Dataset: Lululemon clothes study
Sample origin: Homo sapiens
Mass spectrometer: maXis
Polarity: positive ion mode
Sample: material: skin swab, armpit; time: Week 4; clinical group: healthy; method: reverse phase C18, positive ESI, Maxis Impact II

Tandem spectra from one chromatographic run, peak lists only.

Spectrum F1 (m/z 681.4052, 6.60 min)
635.405   999
636.411   297
289.135   214
637.409   185
619.441   183
231.082   160
191.059   128
577.359   128
307.146   126
679.385   117
638.409   114
249.098   111
297.188   111
199.094   108
305.170   106
277.096   100
227.239   97
479.321   97

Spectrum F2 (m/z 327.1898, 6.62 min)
191.019   999
251.055   803
115.115   781
83.076   760
160.977   760
207.017   760
311.167   651
327.185   651
239.091   630
307.102   608
95.102   564
186.221   564
235.095   564
235.171   564
219.184   543
325.377   543
140.818   521
174.100   521

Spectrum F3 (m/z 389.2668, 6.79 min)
157.123   999
117.091   977
99.081   791
175.131   529
81.031   434
291.216   321
371.246   267
176.138   258
233.176   235
215.165   217
215.120   208
103.068   185
116.932   176
359.216   172
115.074   158
204.161   154
115.101   149
349.263   149

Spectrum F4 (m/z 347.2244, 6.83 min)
347.229   999
203.114   296
232.131   196
174.091   179
289.133   133
204.116   80
318.706   70
173.048   70
249.104   70
209.065   59
231.089   54
307.140   54
205.075   51
267.113   50
318.219   49
261.157   46
247.085   44
191.056   42

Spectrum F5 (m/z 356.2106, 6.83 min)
356.215   999
191.020   574
189.007   361
209.032   312
247.051   276
290.155   255
173.152   248
211.103   248
261.129   248
252.029   241
127.115   234
176.063   227
261.039   227
332.297   220
115.114   213
149.031   213
183.074   213
275.841   213

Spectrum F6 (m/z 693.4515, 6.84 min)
693.457   999
356.712   82
356.210   54
539.262   39
599.340   39
347.730   38
598.309   36
437.338   29
321.125   25
432.106   25
261.219   24
282.048   23
415.259   23
101.096   22
189.011   22
347.221   22
354.935   22
428.937   22

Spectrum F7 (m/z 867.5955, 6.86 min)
867.601   999
232.113   61
331.216   61
242.066   58
356.215   58
751.412   53
864.513   51
549.633   50
289.128   48
383.085   48
829.451   48
766.921   46
131.104   44
197.149   43
410.198   43
602.425   43
821.389   43
371.227   41

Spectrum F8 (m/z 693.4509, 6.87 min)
693.456   999
347.223   69
356.209   67
358.211   62
691.501   48
241.118   44
322.120   44
247.042   42
347.185   41
232.109   39
540.278   39
356.237   38
537.274   37
153.101   36
249.065   36
307.107   36
365.730   36
267.080   35

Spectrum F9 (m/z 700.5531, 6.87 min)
700.556   999
173.152   143
619.438   103
451.035   95
117.104   92
347.223   84
173.116   81
284.181   81
655.493   81
115.111   75
179.070   68
429.245   68
356.229   62
423.336   62
519.699   62
404.806   59
174.160   57
249.204   57

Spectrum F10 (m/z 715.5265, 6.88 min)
173.151   999
655.498   814
289.239   684
656.496   490
231.197   472
249.209   472
699.478   426
483.362   379
347.213   333
125.093   324
232.191   324
407.314   314
619.484   314
191.163   305
339.839   305
115.114   296
117.089   296
159.140   296

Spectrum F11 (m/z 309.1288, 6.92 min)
309.131   999
95.050   48
167.039   35
262.095   35
264.872   35
149.023   34
278.869   31
252.848   30
281.242   29
307.214   29
97.094   28
258.856   26
290.260   26
159.022   22
173.153   22
214.047   22
233.176   20
282.931   16

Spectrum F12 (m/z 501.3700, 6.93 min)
501.377   999
171.115   72
498.079   71
166.132   67
223.014   62
185.113   55
456.666   55
469.825   55
205.130   53
283.169   53
499.502   53
203.144   52
499.369   52
115.078   50
199.032   50
215.161   50
330.206   50
362.201   50

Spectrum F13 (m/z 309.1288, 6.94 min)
309.131   999
276.881   35
288.076   35
179.144   32
107.087   29
163.033   27
190.963   27
286.025   27
200.857   26
242.010   26
235.178   25
277.213   24
278.244   23
276.930   22
307.137   21
292.889   18
189.123   17
223.085   16

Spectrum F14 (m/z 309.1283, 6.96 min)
309.130   999
197.121   36
249.226   34
114.136   32
141.088   32
241.094   32
276.880   31
268.156   30
296.159   28
163.970   27
278.846   26
290.263   25
291.214   24
307.182   24
159.017   23
200.854   23
286.024   23
236.870   18

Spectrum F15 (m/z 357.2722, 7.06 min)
117.090   999
115.110   432
355.281   374
175.134   327
173.152   208
176.137   188
233.172   135
291.216   128
251.187   116
118.095   109
157.121   105
115.077   101
349.257   94
173.123   81
97.097   73
173.178   73
191.122   66
99.084   64

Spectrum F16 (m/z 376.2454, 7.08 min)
376.248   999
232.130   162
203.114   124
347.174   102
231.092   101
289.133   92
249.099   91
191.063   87
307.140   81
287.117   63
329.162   60
347.226   58
173.047   52
247.082   49
348.177   42
365.174   37
174.090   35
117.022   33

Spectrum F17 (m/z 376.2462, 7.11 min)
376.248   999
203.113   281
249.100   142
232.131   125
289.129   118
347.175   75
191.059   74
174.093   72
231.096   62
173.049   57
347.226   55
307.143   54
173.158   53
205.081   52
165.094   48
252.139   46
345.165   46
209.075   45

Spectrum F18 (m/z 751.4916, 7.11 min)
751.496   999
385.234   101
597.313   101
386.237   62
386.729   56
481.235   52
539.277   51
387.221   44
655.347   42
385.739   37
599.312   30
161.012   27
329.251   27
191.034   26
598.328   24
247.053   24
345.194   24
385.188   23

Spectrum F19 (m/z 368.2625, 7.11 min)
175.132   999
117.093   964
233.178   717
173.154   564
115.112   505
291.211   300
174.160   288
231.191   264
234.185   264
81.034   223
368.267   200
117.071   188
118.094   188
313.195   188
101.110   182
115.076   182
273.162   182
309.232   182

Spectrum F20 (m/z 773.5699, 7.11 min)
173.153   999
713.537   870
115.110   609
231.196   492
249.205   413
714.546   322
117.092   284
116.115   217
291.215   208
771.477   202
175.136   188
174.157   173
189.150   173
715.544   170
307.253   141
365.285   138
289.237   135
191.164   129

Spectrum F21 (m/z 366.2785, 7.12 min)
117.093   999
175.133   551
115.111   547
173.153   526
101.096   299
176.139   290
233.171   253
175.157   240
166.103   211
118.093   199
231.195   191
301.243   178
311.221   170
116.113   166
115.081   162
291.208   141
77.060   137
234.176   137

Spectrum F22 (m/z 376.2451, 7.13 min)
376.247   999
203.111   286
232.135   83
231.093   79
249.100   75
174.087   59
347.177   54
173.046   52
307.142   52
289.133   48
347.224   48
209.068   47
250.109   47
329.162   44
261.152   37
319.708   36
251.165   35
165.088   34

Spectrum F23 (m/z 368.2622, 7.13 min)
117.090   999
115.112   619
173.152   578
233.172   455
81.032   415
99.078   415
176.137   394
175.128   374
174.159   299
116.115   285
115.076   272
195.093   231
157.069   211
175.160   211
292.215   204
125.095   197
231.205   197
118.091   190

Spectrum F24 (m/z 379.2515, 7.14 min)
376.747   999
377.247   808
379.254   527
231.094   490
369.264   427
224.136   363
220.055   327
233.136   318
115.110   309
173.160   309
268.116   291
369.823   281
176.090   272
233.093   263
232.130   254
289.129   245
377.750   245
249.096   236

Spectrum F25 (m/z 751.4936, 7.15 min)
751.497   999
386.725   60
385.704   51
218.127   48
386.226   46
167.103   44
405.014   44
749.519   42
541.246   41
395.314   39
203.075   38
311.047   35
525.289   34
115.074   32
235.113   32
366.141   32
703.486   32
111.085   31

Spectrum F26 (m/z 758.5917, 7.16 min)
758.601   999
748.506   181
177.166   159
379.774   155
233.172   150
638.306   146
376.254   137
115.153   128
117.094   128
191.166   128
369.211   128
756.887   128
565.431   124
265.014   119
575.500   119
115.112   115
249.203   115
435.277   115

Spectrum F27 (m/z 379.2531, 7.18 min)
379.258   999
97.106   269
81.071   241
184.888   241
221.025   241
167.098   207
190.998   207
335.215   200
329.171   193
129.069   186
290.681   186
376.762   186
221.144   172
99.082   165
113.060   158
289.128   158
361.337   158
173.158   152

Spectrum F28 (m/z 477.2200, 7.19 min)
477.226   999
389.166   112
279.061   109
270.217   103
349.105   103
455.152   100
354.885   95
455.229   87
111.116   81
151.078   81
254.084   81
421.319   81
223.064   78
407.246   78
133.084   75
229.194   73
238.876   73
279.022   73

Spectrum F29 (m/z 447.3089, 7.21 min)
157.122   999
117.090   792
99.079   640
115.075   503
233.178   387
371.239   356
158.125   314
175.133   284
411.267   263
81.031   251
429.277   242
215.162   221
291.219   212
353.237   182
101.094   163
349.262   137
292.225   128
234.179   126

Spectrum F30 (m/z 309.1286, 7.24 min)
309.130   999
227.163   90
280.167   88
264.240   83
101.062   64
283.755   62
266.140   59
307.166   59
127.110   57
226.003   57
207.148   52
260.849   52
226.141   50
151.107   48
213.147   38
276.873   38
279.221   38
158.132   36

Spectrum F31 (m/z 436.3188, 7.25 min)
117.090   999
99.080   539
175.132   487
233.173   306
115.076   250
157.121   242
118.093   130
291.221   122
135.106   97
215.162   83
101.093   78
407.302   74
234.175   62
97.068   60
239.149   56
177.145   54
100.083   52
158.125   52

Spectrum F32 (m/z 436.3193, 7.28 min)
117.090   999
175.132   827
157.123   484
115.076   415
99.080   410
233.173   336
97.065   254
158.124   225
118.096   196
234.183   169
291.213   161
215.165   143
176.137   127
292.218   103
407.292   100
101.068   98
173.123   98
309.223   98

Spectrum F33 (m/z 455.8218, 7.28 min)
157.122   999
215.167   457
117.088   325
232.133   317
99.081   310
203.107   302
429.276   287
405.221   279
176.142   271
101.098   263
305.251   263
447.295   263
215.128   256
256.167   256
273.218   256
291.210   256
173.050   248
307.141   248

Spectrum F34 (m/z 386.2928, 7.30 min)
117.091   999
175.133   793
233.174   330
173.153   270
115.112   252
176.136   154
118.094   133
101.096   127
135.102   97
291.215   92
349.256   86
309.229   82
115.074   74
251.184   59
116.114   57
235.177   49
174.154   44
193.146   44

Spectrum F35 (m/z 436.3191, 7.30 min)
117.090   999
175.134   406
233.166   327
99.081   316
157.123   305
251.187   265
197.229   248
239.144   248
133.088   226
291.192   226
87.039   209
416.250   203
101.095   198
88.051   192
115.078   192
178.122   192
177.107   181
434.276   169

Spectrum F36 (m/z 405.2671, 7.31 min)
405.268   999
232.130   419
249.102   257
307.140   228
203.108   195
347.171   189
173.047   162
173.152   162
319.195   153
174.090   141
229.073   139
261.134   116
231.087   102
287.116   93
115.110   83
165.080   81
101.096   73
269.121   70

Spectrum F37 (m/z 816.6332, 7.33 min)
816.634   999
173.154   267
231.193   102
415.245   90
115.112   84
813.544   70
414.257   66
179.066   58
655.356   57
175.134   52
540.273   51
233.177   48
414.250   48
347.269   46
414.758   46
117.087   45
234.180   45
250.043   42

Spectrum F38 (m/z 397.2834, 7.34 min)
117.091   999
175.132   619
173.152   559
115.111   542
233.175   410
291.217   140
81.032   109
234.177   105
118.094   89
251.184   89
174.154   88
116.114   83
99.081   80
135.101   75
349.258   69
176.134   67
115.075   62
367.269   58

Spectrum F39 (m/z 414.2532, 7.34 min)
412.753   999
414.254   882
209.030   544
115.112   500
249.042   419
249.063   404
247.048   353
163.007   316
249.023   279
189.008   272
193.013   272
261.102   264
240.120   250
173.155   242
246.063   242
170.011   220
211.125   220
309.129   220

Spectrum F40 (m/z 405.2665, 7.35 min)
405.270   999
232.133   307
115.112   247
171.136   230
231.088   223
249.101   180
173.152   170
174.087   146
203.112   137
289.131   106
347.182   103
307.144   101
319.185   101
290.174   98
89.061   96
165.954   96
175.091   96
247.078   96

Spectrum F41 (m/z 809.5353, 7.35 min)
809.538   999
414.254   138
414.758   106
415.253   84
539.268   66
599.313   53
235.122   49
597.308   41
655.354   39
657.356   39
416.260   37
193.012   36
289.093   36
423.191   36
417.254   36
481.243   36
656.345   36
191.017   35

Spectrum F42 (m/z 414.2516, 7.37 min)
414.251   999
115.112   580
247.047   538
311.087   435
305.092   376
249.066   367
348.223   342
251.056   324
164.005   307
194.018   299
228.055   282
132.031   273
173.157   273
347.291   265
365.181   265
174.065   256
162.974   248
190.003   248

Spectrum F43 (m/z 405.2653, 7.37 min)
405.268   999
171.136   580
203.114   308
174.090   245
347.173   193
232.130   176
115.110   163
261.154   151
391.351   98
231.086   92
289.123   86
173.157   82
191.055   73
376.749   71
107.085   67
189.038   67
287.114   67
307.142   65

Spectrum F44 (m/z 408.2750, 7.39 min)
408.280   999
405.771   440
391.340   207
406.771   158
289.127   132
406.270   127
89.061   101
214.154   101
369.253   98
308.135   96
392.352   96
157.994   88
185.134   83
195.132   78
196.126   72
347.169   72
405.728   72
151.102   70

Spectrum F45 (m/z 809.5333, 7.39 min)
809.537   999
414.760   46
159.112   43
379.223   40
416.273   40
655.356   40
305.095   38
249.064   36
539.302   36
405.267   35
415.258   35
427.163   35
364.938   34
414.252   34
597.297   34
255.110   33
298.146   33
415.765   33

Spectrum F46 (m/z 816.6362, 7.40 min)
816.640   999
173.153   193
115.112   118
175.155   99
231.191   96
771.259   88
174.160   85
159.120   80
813.509   80
116.104   77
157.119   77
277.138   77
291.227   77
175.136   74
117.091   72
367.193   72
489.308   72
771.597   72

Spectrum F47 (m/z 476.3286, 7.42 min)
157.121   999
117.091   776
175.132   699
99.081   455
215.163   408
233.175   402
115.075   288
81.032   285
371.240   233
291.215   186
206.136   164
101.096   143
429.283   130
331.249   112
158.126   103
430.280   102
118.090   101
177.118   84

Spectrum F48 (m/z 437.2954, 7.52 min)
437.299   999
173.156   376
434.789   271
435.296   249
115.111   189
81.031   179
117.092   150
406.214   145
214.155   142
435.794   132
175.161   127
231.195   115
173.129   105
389.250   102
331.216   100
347.172   100
308.161   97
191.068   92

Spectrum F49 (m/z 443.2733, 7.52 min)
443.275   999
307.108   379
247.044   337
115.108   305
249.057   279
231.054   258
231.194   237
304.106   210
191.030   179
250.047   168
173.155   152
193.018   152
215.123   152
233.112   152
245.218   152
289.109   152
424.199   147
425.170   147

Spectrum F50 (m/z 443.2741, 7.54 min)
443.277   999
189.008   460
423.188   414
115.116   368
191.022   329
209.035   329
425.186   283
249.066   230
365.148   223
231.061   204
97.098   197
117.091   197
307.099   197
231.191   191
198.207   184
246.069   184
240.210   177
309.095   177

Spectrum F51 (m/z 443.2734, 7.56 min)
443.278   999
441.767   538
115.110   431
365.148   348
305.087   325
193.018   303
320.173   280
207.027   272
212.042   272
161.007   265
173.157   250
191.004   242
117.081   227
209.037   227
247.045   227
289.094   227
160.977   220
192.031   220

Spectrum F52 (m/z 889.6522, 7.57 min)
173.154   999
829.628   770
830.628   411
231.197   393
117.087   361
174.157   339
307.250   333
115.112   317
831.636   302
116.113   189
175.135   182
175.157   163
232.203   151
233.174   148
289.235   141
423.335   116
365.290   110
887.682   110

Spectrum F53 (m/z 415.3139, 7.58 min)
117.092   999
175.134   348
115.112   242
233.176   173
173.154   146
115.075   54
291.218   49
118.095   47
99.080   40

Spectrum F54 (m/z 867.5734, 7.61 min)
867.584   999
443.784   63
444.275   59
444.779   44
443.280   39
249.064   38
655.356   32
115.112   28
263.135   27
174.156   27
597.271   27
320.180   25
713.407   25
794.965   25
174.077   23
305.091   23
307.108   23
597.330   23

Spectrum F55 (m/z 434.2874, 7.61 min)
434.291   999
115.112   353
173.155   237
117.093   191
347.175   117
174.090   101
232.132   98
203.109   96
405.274   95
261.151   89
405.767   89
214.152   83
307.251   83
191.161   81
215.125   75
233.175   74
289.135   74
249.103   72

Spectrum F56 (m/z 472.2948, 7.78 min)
472.299   999
115.112   583
247.049   515
307.105   477
249.063   447
97.100   318
264.134   295
191.015   272
365.147   265
347.166   257
209.035   242
207.016   235
305.100   235
358.199   235
117.088   227
160.975   227
174.014   220
252.057   220

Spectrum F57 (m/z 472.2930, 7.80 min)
472.299   999
347.144   328
249.062   313
247.051   278
173.155   249
115.114   244
304.109   219
362.147   194
366.143   194
115.056   174
157.117   169
244.046   169
305.088   169
320.177   169
313.283   159
251.055   154
101.097   149
290.160   149

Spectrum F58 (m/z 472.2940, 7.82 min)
115.112   999
191.022   831
247.047   730
249.064   730
304.106   674
365.151   674
189.005   662
251.068   618
193.013   595
173.153   561
425.191   505
262.142   483
262.082   426
201.126   393
231.054   393
231.198   393
249.047   393
367.148   393

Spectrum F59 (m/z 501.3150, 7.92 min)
249.064   999
501.313   909
247.049   516
499.812   410
191.018   401
117.091   369
246.066   311
173.135   295
367.135   287
482.238   279
211.097   262
160.976   254
423.194   254
306.108   246
307.096   246
101.096   237
217.037   237
231.027   237

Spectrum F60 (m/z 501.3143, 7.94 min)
501.320   999
307.103   837
423.204   685
173.155   534
290.148   465
209.026   430
189.006   360
191.020   360
234.171   360
261.135   360
206.991   349
231.052   349
115.111   325
116.078   325
233.182   325
481.242   325
116.111   314
117.098   314

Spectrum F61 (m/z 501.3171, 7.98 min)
501.314   999
191.016   388
115.114   367
366.145   331
247.047   309
423.189   309
346.683   280
365.151   280
486.449   280
193.014   230
481.230   230
478.244   223
217.032   216
424.197   216
173.134   208
173.156   208
204.087   208
291.071   208

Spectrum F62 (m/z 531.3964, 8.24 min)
117.091   999
175.132   639
115.112   505
173.154   403
233.174   349
291.217   147
115.077   134
101.095   97
349.259   80
231.193   68
135.103   67
174.156   60
118.096   59
176.136   51
251.189   45
407.302   44
99.080   42

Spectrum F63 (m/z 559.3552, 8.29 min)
559.360   999
423.184   530
247.043   513
249.048   327
289.088   327
481.228   327
189.006   310
115.111   300
368.150   300
117.089   274
207.017   274
173.154   265
101.096   256
173.121   248
231.194   248
206.018   239
228.056   239
211.030   221

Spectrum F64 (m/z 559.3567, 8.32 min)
559.354   999
115.110   440
292.221   242
539.275   236
249.065   217
209.036   205
261.151   199
423.194   192
117.093   186
425.183   186
209.016   180
305.089   174
307.109   168
363.145   168
368.141   168
463.230   168
101.094   161
191.022   149

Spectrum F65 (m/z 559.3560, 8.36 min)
117.090   999
115.113   865
423.188   745
232.116   597
211.027   581
175.076   552
367.072   537
305.067   507
557.855   507
173.202   492
223.046   477
247.052   477
559.362   477
174.071   462
204.093   462
366.153   462
261.071   447
439.188   447

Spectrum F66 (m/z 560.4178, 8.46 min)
117.092   999
175.133   619
115.112   577
173.154   558
233.175   330
291.217   141
101.097   111
115.076   107
118.095   97
176.136   58
234.179   50
99.080   50
116.115   49
135.102   45
349.261   44
174.157   43
407.304   41

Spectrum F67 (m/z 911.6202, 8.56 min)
909.646   999
505.336   188
911.625   174
269.174   168
563.388   154
622.448   154
908.445   154
544.189   141
764.529   141
909.539   134
603.397   114
770.653   114
696.675   101
909.760   94
255.155   67

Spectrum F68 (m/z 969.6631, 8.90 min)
967.686   999
967.484   239
445.282   171
967.794   154
967.973   145
965.719   137
649.333   120
942.260   102
950.144   94
550.404   85
905.633   85
967.360   85

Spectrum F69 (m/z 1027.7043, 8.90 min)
1025.738   999
892.657   96
969.678   84
797.542   72
1023.672   64
705.470   52
951.022   48
1026.108   48
1025.642   44
1025.885   40

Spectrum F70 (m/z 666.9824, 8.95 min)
115.113   999
81.032   542
233.178   523
666.988   504
175.136   485
231.194   447
214.149   361
243.168   342
621.407   342
99.082   333
117.091   333
173.154   323
581.446   295
397.790   285
118.076   276
233.209   276
446.821   266
118.096   257

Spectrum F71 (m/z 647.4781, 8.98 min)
173.153   999
117.091   980
115.112   759
175.132   626
233.174   337
101.095   243
231.197   211
176.136   202
115.075   176
291.218   164
174.155   131
118.094   115
157.122   105
292.223   104
135.101   103
367.265   102
191.164   100
177.144   85

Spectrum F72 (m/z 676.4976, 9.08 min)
117.091   999
173.153   735
115.112   596
175.133   592
233.173   231
349.263   224
115.078   166
118.095   162
174.160   162
291.216   153
231.199   122
101.099   111
234.175   104
231.165   99
159.139   95
483.351   92
173.117   83
191.165   83

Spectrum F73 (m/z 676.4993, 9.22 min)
173.154   999
117.092   766
175.133   684
115.111   618
233.175   546
174.158   189
291.216   177
101.096   168
231.195   141
115.075   112
349.261   109
159.135   83
116.117   75
292.217   75
176.134   74
234.179   74
232.189   66
251.187   63

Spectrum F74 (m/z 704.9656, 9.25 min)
173.155   999
117.091   895
175.133   783
115.112   743
704.973   409
233.176   286
523.382   200
425.317   186
291.216   175
175.156   167
348.250   160
115.045   149
177.150   137
701.513   137
135.100   130
157.125   130
701.562   130
407.312   126
